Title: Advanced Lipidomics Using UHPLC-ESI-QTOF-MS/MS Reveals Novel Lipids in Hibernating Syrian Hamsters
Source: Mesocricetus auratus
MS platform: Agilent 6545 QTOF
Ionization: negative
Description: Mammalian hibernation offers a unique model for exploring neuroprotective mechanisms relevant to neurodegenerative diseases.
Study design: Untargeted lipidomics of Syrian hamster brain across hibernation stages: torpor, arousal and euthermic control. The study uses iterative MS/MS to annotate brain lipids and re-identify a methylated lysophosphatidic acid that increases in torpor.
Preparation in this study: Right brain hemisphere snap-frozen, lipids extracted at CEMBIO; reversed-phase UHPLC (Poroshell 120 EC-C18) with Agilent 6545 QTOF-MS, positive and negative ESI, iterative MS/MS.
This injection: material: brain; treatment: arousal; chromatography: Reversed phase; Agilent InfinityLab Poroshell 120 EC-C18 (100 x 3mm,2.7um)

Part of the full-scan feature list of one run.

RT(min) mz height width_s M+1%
17.57 255.197 7.7e2 5 -
17.59 146.964 2.5e3 298 -
17.59 820.908 7.8e2 119 -
17.60 652.970 8.3e2 53 -
17.62 322.966 1.7e3 314 -
17.63 482.319 9.0e2 44 -
17.63 195.024 8.1e2 77 -
17.64 591.022 7.5e2 18 -
17.65 633.018 2.4e3 330 -
17.67 595.023 7.4e2 93 -
17.69 842.968 8.0e2 17 -
17.70 665.247 7.5e2 29 -
17.70 324.962 8.1e2 40 -
17.70 482.297 7.6e2 26 -
17.70 759.999 7.4e2 160 -
17.71 389.029 7.6e2 262 -
17.72 734.961 9.5e2 79 -
17.72 566.999 8.0e2 17 54
17.73 397.225 7.4e2 14 -
17.74 801.013 7.5e2 17 -
17.75 194.081 8.8e2 25 -
17.76 341.199 1.1e3 23 -
17.78 732.982 1.9e3 271 -
17.78 319.015 1.3e3 228 -
17.78 482.297 9.9e2 7 -
17.78 832.931 8.2e2 162 -
17.80 774.969 2.0e3 312 -
17.81 731.003 7.4e2 22 -
17.81 255.195 7.2e2 7 -
17.82 816.959 1.6e3 313 -
17.84 101.001 1.3e3 10 -
17.85 282.953 8.5e2 8 -
17.85 778.590 8.8e2 118 -
17.88 348.013 1.2e3 44 -
17.88 860.924 1.0e3 278 -
17.88 818.951 8.1e2 21 -
17.88 181.991 7.2e2 8 -
17.89 663.002 7.2e2 24 -
17.90 898.962 1.2e3 299 -
17.91 183.004 2.8e3 318 -
